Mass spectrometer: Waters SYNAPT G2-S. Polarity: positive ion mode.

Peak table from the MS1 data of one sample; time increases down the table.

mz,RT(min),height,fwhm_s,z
203.084,1.07,6.5e2,4,-
229.031,1.07,5.6e2,8,-
199.022,1.07,5.3e2,11,-
145.105,1.07,3.9e2,15,-
319.065,1.07,3.0e2,12,-
659.112,1.08,3.7e3,5,-
186.076,1.08,3.2e3,6,1
190.017,1.08,2.1e3,4,-
144.066,1.08,1.8e3,6,-
616.257,1.08,1.6e3,5,-
146.045,1.08,7.3e2,7,-
282.099,1.08,6.5e2,6,-
227.051,1.08,5.2e2,8,-
295.126,1.08,5.0e2,9,-
289.049,1.08,3.5e2,8,-
272.118,1.08,3.3e2,7,-
333.115,1.08,3.1e2,9,-
158.081,1.11,4.0e3,4,-
168.066,1.11,3.9e3,5,-
422.196,1.11,3.0e3,4,-
132.102,1.11,2.8e3,5,-
108.045,1.11,2.7e3,6,-
310.176,1.11,2.2e3,4,-
152.071,1.11,1.3e3,6,-
110.035,1.11,1.1e3,6,-
250.094,1.11,1.1e3,4,-
180.064,1.11,9.5e2,8,-
262.093,1.11,9.2e2,6,-
159.029,1.11,4.8e2,6,-
231.083,1.11,4.3e2,5,-
127.039,1.13,6.1e3,5,-
195.077,1.13,4.5e3,3,-
230.113,1.13,4.1e3,3,-
303.112,1.13,3.9e3,7,1
114.067,1.13,3.6e3,6,-
110.060,1.13,2.8e3,6,-
343.161,1.13,2.5e3,5,-
122.024,1.13,1.7e3,7,-
244.129,1.13,1.5e3,5,-
125.071,1.13,1.2e3,9,-
260.197,1.13,1.1e3,7,-
514.082,1.13,8.9e2,7,1
207.076,1.13,5.9e2,6,-
146.082,1.13,4.2e2,11,-
104.071,1.15,3.0e3,4,-
143.082,1.15,2.4e3,4,-
210.076,1.15,1.7e3,4,-
126.055,1.15,1.5e3,10,-
208.100,1.15,1.2e3,5,-
261.098,1.15,1.1e3,5,-
462.198,1.15,1.0e3,4,-
255.097,1.15,9.7e2,4,-
193.097,1.15,4.0e2,9,-
444.187,1.15,3.9e2,5,-
166.098,1.15,3.1e2,4,-
233.113,1.16,5.2e3,4,-
187.108,1.16,4.5e3,4,-
167.032,1.16,1.8e3,3,-
198.124,1.16,1.4e3,6,-
382.075,1.16,8.1e2,6,-
224.128,1.16,6.2e2,3,-
222.076,1.16,4.0e2,7,-
138.019,1.16,3.9e2,6,-
152.082,1.16,3.1e2,6,-
148.040,1.18,5.4e3,4,-
199.108,1.18,5.2e3,3,-
284.112,1.18,4.6e3,5,-
193.101,1.18,4.3e3,3,-
200.103,1.18,4.0e3,4,-
258.134,1.18,3.8e3,7,1
215.140,1.18,3.7e3,4,-
115.087,1.18,3.6e3,3,-
255.074,1.18,3.5e3,3,-
230.139,1.18,2.5e3,7,1
294.154,1.18,2.4e3,12,1
238.108,1.18,1.9e3,4,-
375.114,1.18,1.8e3,3,-
129.103,1.18,1.3e3,5,-
302.066,1.18,1.1e3,4,-
432.149,1.18,9.7e2,5,-
243.144,1.18,8.1e2,4,-
203.049,1.18,7.9e2,5,-
176.073,1.18,7.8e2,7,-
164.036,1.18,6.3e2,9,-
302.088,1.18,5.3e2,4,-
318.041,1.18,5.2e2,4,-
155.118,1.18,5.2e2,4,-
160.097,1.20,5.6e3,4,-
198.076,1.20,5.5e3,5,-
209.129,1.20,4.4e3,3,-
182.080,1.20,3.2e3,5,-
313.150,1.20,2.4e3,4,-
166.086,1.20,2.0e3,4,-
158.118,1.20,2.0e3,7,-
242.113,1.20,1.7e3,4,-
171.113,1.20,1.2e3,4,-
221.081,1.20,1.1e3,5,-
212.053,1.20,9.8e2,5,-
204.123,1.20,8.8e2,6,-
139.087,1.20,8.2e2,5,-
198.088,1.20,8.1e2,5,-
206.117,1.20,7.8e2,12,-
124.076,1.20,7.8e2,6,-
119.017,1.20,6.7e2,5,-
315.118,1.20,5.2e2,7,-
383.152,1.20,5.2e2,5,-
302.135,1.20,4.9e2,8,-
501.230,1.20,4.5e2,4,-
170.045,1.21,3.8e3,6,-
483.121,1.21,2.5e3,4,-
347.156,1.21,2.3e3,6,-
152.057,1.21,2.2e3,4,-
156.113,1.21,2.1e3,4,-
253.082,1.21,1.4e3,3,-
288.202,1.21,1.1e3,4,-
636.086,1.21,7.7e2,4,-
114.055,1.21,6.7e2,14,-
330.128,1.21,5.5e2,4,-
202.119,1.21,5.3e2,4,-
119.050,1.21,5.3e2,9,-
252.087,1.21,4.4e2,5,-
265.085,1.23,5.9e3,4,-
205.053,1.23,4.5e3,4,-
230.114,1.23,3.7e3,5,-
184.108,1.23,3.2e3,4,-
169.061,1.23,2.9e3,6,-
343.160,1.23,2.3e3,5,-
219.080,1.23,1.7e3,5,-
240.087,1.23,1.4e3,5,-
171.076,1.23,1.1e3,13,-
235.108,1.23,8.2e2,9,-
225.036,1.23,6.9e2,3,-
315.165,1.23,4.5e2,13,-
273.109,1.23,3.6e2,11,-
139.039,1.23,3.4e2,9,-
175.087,1.25,5.7e3,3,-
237.124,1.25,2.8e3,6,-
172.097,1.25,2.5e3,3,-
265.154,1.25,2.4e3,4,-
196.097,1.25,2.2e3,5,-
159.066,1.25,1.9e3,4,-
214.107,1.25,1.7e3,5,-
137.046,1.25,1.2e3,5,-
339.119,1.25,5.2e2,4,-
173.092,1.27,5.4e3,4,-
315.064,1.27,5.0e3,3,-
184.097,1.27,4.4e3,3,-
301.140,1.27,3.6e3,5,1
240.036,1.27,3.5e3,3,-
212.103,1.27,3.1e3,5,-
254.111,1.27,2.7e3,5,-
149.072,1.27,1.5e3,5,-
262.017,1.27,1.3e3,3,-
303.070,1.27,9.8e2,4,-
115.039,1.27,9.8e2,6,-
156.077,1.27,4.0e2,8,-
578.265,1.28,3.4e3,3,-
332.091,1.28,3.0e3,4,-
188.128,1.28,2.8e3,4,-
333.113,1.28,2.3e3,4,-
168.066,1.28,1.9e3,11,-
104.071,1.28,1.7e3,3,-
291.084,1.28,1.3e3,6,-
600.263,1.28,1.2e3,4,-
156.066,1.28,1.1e3,5,-
414.198,1.28,8.6e2,10,-
478.188,1.28,7.2e2,6,-
181.134,1.28,6.6e2,7,-
168.102,1.28,5.3e2,11,-
162.022,1.30,2.6e3,5,-
244.048,1.30,1.9e3,4,-
121.065,1.30,1.2e3,4,-
150.019,1.30,8.2e2,6,-
116.017,1.30,4.6e2,4,-
284.171,1.32,6.2e3,3,-
307.060,1.32,4.5e3,8,1
242.102,1.32,1.9e3,9,-
228.087,1.32,1.4e3,6,-
412.084,1.32,8.1e2,5,-
298.174,1.32,5.9e2,4,-
218.048,1.32,5.2e2,6,-
162.055,1.33,5.6e3,5,-
198.076,1.33,5.6e3,5,-
160.076,1.33,4.4e3,6,-
195.077,1.33,3.8e3,7,-
187.108,1.33,3.0e3,6,-
188.092,1.33,1.9e3,4,-
160.097,1.33,1.7e3,5,-
362.152,1.33,1.4e3,9,-
357.177,1.33,1.3e3,5,-
341.047,1.33,1.1e3,3,-
168.030,1.33,1.1e3,4,-
289.089,1.33,1.1e3,4,-
258.110,1.33,1.0e3,9,-
241.082,1.33,1.0e3,6,-
217.063,1.33,8.3e2,5,-
290.052,1.33,7.0e2,6,-
246.096,1.33,5.6e2,6,-
246.133,1.33,4.9e2,6,-
226.119,1.35,5.0e3,4,-
100.076,1.35,4.5e3,5,-
265.086,1.35,3.6e3,4,-
220.064,1.35,3.1e3,5,-
296.161,1.35,2.9e3,5,-
145.050,1.35,2.5e3,5,-
399.126,1.35,1.9e3,7,-
299.122,1.35,1.8e3,7,-
211.144,1.35,1.6e3,8,-
162.112,1.35,1.5e3,5,-
158.081,1.35,1.4e3,6,-
327.166,1.35,9.3e2,12,-
179.070,1.35,8.3e2,7,-
141.067,1.35,6.6e2,9,-
265.130,1.38,4.3e3,6,-
167.082,1.38,3.5e3,6,-
584.267,1.38,3.3e3,6,-
310.176,1.38,2.6e3,8,-
185.092,1.38,2.3e3,5,-
150.055,1.38,2.0e3,5,-
198.112,1.38,1.9e3,7,-
129.103,1.38,1.8e3,5,-
109.029,1.38,1.6e3,7,-
171.113,1.38,1.5e3,9,-
195.066,1.38,1.4e3,9,-
142.123,1.38,1.3e3,6,-
280.165,1.38,1.3e3,13,-
197.093,1.38,1.1e3,14,-
123.055,1.38,8.0e2,13,-
284.125,1.38,6.7e2,7,-
310.140,1.38,6.4e2,8,-
242.117,1.38,5.3e2,9,-
196.097,1.40,5.8e3,5,-
289.176,1.40,3.9e3,6,-
174.092,1.40,3.7e3,7,-
167.071,1.40,2.5e3,9,-
144.048,1.40,2.0e3,5,-
301.085,1.40,2.0e3,7,-
259.129,1.40,1.8e3,6,-
382.113,1.40,1.6e3,3,-
125.071,1.40,1.4e3,11,-
260.057,1.40,1.3e3,5,-
108.045,1.40,1.3e3,7,-
141.055,1.40,9.0e2,12,-
260.113,1.40,8.5e2,11,-
258.098,1.40,7.8e2,13,-
177.066,1.40,6.6e2,12,-
240.135,1.40,6.2e2,11,-
197.080,1.40,5.9e2,5,-
265.122,1.41,5.0e3,7,-
268.166,1.41,4.9e3,4,-
511.250,1.41,4.7e3,7,-
163.087,1.41,4.6e3,3,-
598.282,1.41,4.6e3,5,1
354.129,1.41,4.2e3,3,-
118.087,1.41,4.0e3,9,-
170.081,1.41,3.8e3,6,-
179.049,1.41,3.8e3,8,-
251.102,1.41,3.4e3,7,-
230.102,1.41,3.0e3,4,-
553.261,1.41,2.8e3,4,-
272.112,1.41,2.4e3,7,-
190.053,1.41,2.0e3,10,-
279.096,1.41,1.9e3,9,-
198.124,1.41,1.6e3,8,-
284.160,1.41,1.0e3,14,-
328.151,1.41,9.8e2,6,-
234.077,1.41,7.6e2,8,-
327.116,1.41,5.5e2,7,-
398.107,1.41,5.4e2,8,-
212.091,1.43,4.8e3,6,-
213.087,1.43,3.7e3,5,-
211.108,1.43,3.3e3,8,-
150.058,1.43,3.1e3,8,-
253.129,1.43,2.3e3,4,-
215.139,1.43,2.3e3,16,-
120.045,1.43,2.0e3,4,-
361.169,1.43,9.9e2,9,-
148.061,1.43,6.3e2,10,-
178.050,1.45,6.0e3,4,-
171.065,1.45,5.8e3,6,-
289.049,1.45,5.4e3,13,-
122.060,1.45,5.2e3,3,-
243.044,1.45,5.1e3,4,-
169.097,1.45,5.0e3,5,-
180.102,1.45,4.5e3,5,-
296.159,1.45,2.9e3,4,-
257.113,1.45,2.6e3,6,-
159.029,1.45,2.3e3,8,-
214.017,1.45,2.0e3,12,-
114.067,1.45,1.9e3,11,-
186.022,1.45,1.8e3,3,-
294.181,1.45,1.8e3,13,-
191.082,1.45,1.7e3,11,-
271.038,1.45,1.7e3,13,-
249.123,1.45,1.6e3,7,-
245.097,1.45,1.6e3,8,-
317.170,1.45,1.4e3,7,-
261.089,1.45,1.2e3,8,-
324.192,1.45,1.1e3,6,-
111.044,1.45,1.1e3,16,-
292.118,1.47,4.6e3,4,-
190.087,1.47,4.3e3,5,-
178.087,1.47,4.1e3,4,-
195.113,1.47,3.7e3,7,-
204.069,1.47,3.3e3,4,-
408.185,1.47,2.5e3,4,-
208.097,1.47,2.3e3,5,-
149.060,1.47,2.1e3,4,-
222.078,1.47,2.0e3,9,-
128.071,1.47,1.9e3,8,-
224.091,1.47,1.9e3,7,-
200.092,1.47,1.9e3,9,-
223.107,1.47,1.7e3,15,-
312.157,1.47,1.6e3,10,-
275.072,1.47,8.4e2,7,-
209.093,1.48,5.8e3,5,-
375.223,1.48,5.6e3,4,-
271.129,1.48,4.8e3,5,-
194.118,1.48,3.9e3,4,-
300.153,1.48,3.8e3,7,-
126.055,1.48,3.7e3,8,-
323.160,1.48,3.1e3,5,-
256.118,1.48,2.8e3,6,-
164.071,1.48,2.7e3,4,-
180.066,1.48,2.6e3,5,-
262.165,1.48,2.5e3,4,-
241.118,1.48,1.7e3,9,-
139.039,1.48,1.6e3,9,-
130.087,1.48,1.6e3,6,-
302.196,1.48,1.1e3,6,-
284.111,1.48,9.5e2,12,-
282.096,1.48,9.4e2,10,-
312.191,1.48,5.6e2,9,-
313.140,1.50,5.5e3,7,-
183.066,1.50,5.4e3,5,-
309.143,1.50,5.2e3,6,-
225.123,1.50,5.1e3,6,-
340.187,1.50,4.8e3,4,-
136.076,1.50,4.7e3,7,-
142.086,1.50,4.4e3,6,-
124.076,1.50,4.3e3,4,-
290.151,1.50,4.2e3,8,-
183.077,1.50,4.2e3,4,-
112.076,1.50,3.8e3,4,-
257.150,1.50,2.8e3,5,-
122.025,1.50,2.4e3,4,-
138.092,1.50,2.2e3,8,-
338.171,1.50,2.1e3,10,-
326.171,1.50,2.0e3,4,-
231.083,1.50,1.5e3,6,-
179.117,1.50,1.1e3,4,-
404.150,1.50,8.9e2,7,-
304.165,1.52,5.7e3,4,-
272.124,1.52,2.9e3,3,-
253.118,1.52,2.6e3,10,-
327.155,1.52,2.4e3,8,-
214.108,1.52,2.2e3,7,-
240.086,1.52,1.7e3,4,-
137.071,1.52,1.7e3,4,-
200.037,1.52,1.5e3,3,-
330.166,1.52,1.1e3,13,-
206.081,1.52,1.1e3,11,-
303.104,1.52,9.7e2,9,-
167.082,1.53,5.7e3,3,-
336.155,1.53,4.9e3,4,-
121.029,1.53,4.4e3,4,-
154.087,1.53,4.3e3,4,-
216.088,1.53,2.8e3,4,-
207.113,1.53,2.7e3,7,-
282.180,1.53,2.7e3,3,-
107.049,1.53,2.4e3,6,-
153.055,1.53,2.4e3,4,-
193.097,1.53,2.0e3,11,-
194.081,1.53,1.8e3,15,-
295.164,1.53,1.5e3,16,-
165.102,1.53,1.5e3,5,-
238.107,1.53,1.2e3,16,-
264.088,1.53,1.1e3,7,-
294.137,1.53,8.1e2,7,-
165.055,1.55,5.2e3,10,-
151.087,1.55,4.6e3,6,-
364.139,1.55,2.4e3,3,-
139.087,1.55,1.6e3,9,-
331.150,1.55,1.2e3,4,-
101.060,1.55,1.1e3,12,-
197.092,1.57,4.7e3,7,-
179.082,1.57,4.1e3,3,-
154.098,1.57,2.5e3,6,-
263.139,1.57,2.4e3,8,-
315.155,1.57,2.3e3,8,-
292.165,1.57,2.1e3,3,-
339.156,1.57,2.0e3,6,-
292.084,1.57,1.6e3,8,-
227.090,1.57,1.5e3,9,-
239.104,1.57,8.4e2,9,-
289.086,1.57,6.9e2,7,-
626.314,1.59,6.2e3,3,-
222.113,1.59,4.7e3,3,-
224.129,1.59,4.3e3,4,-
302.160,1.59,3.3e3,7,-
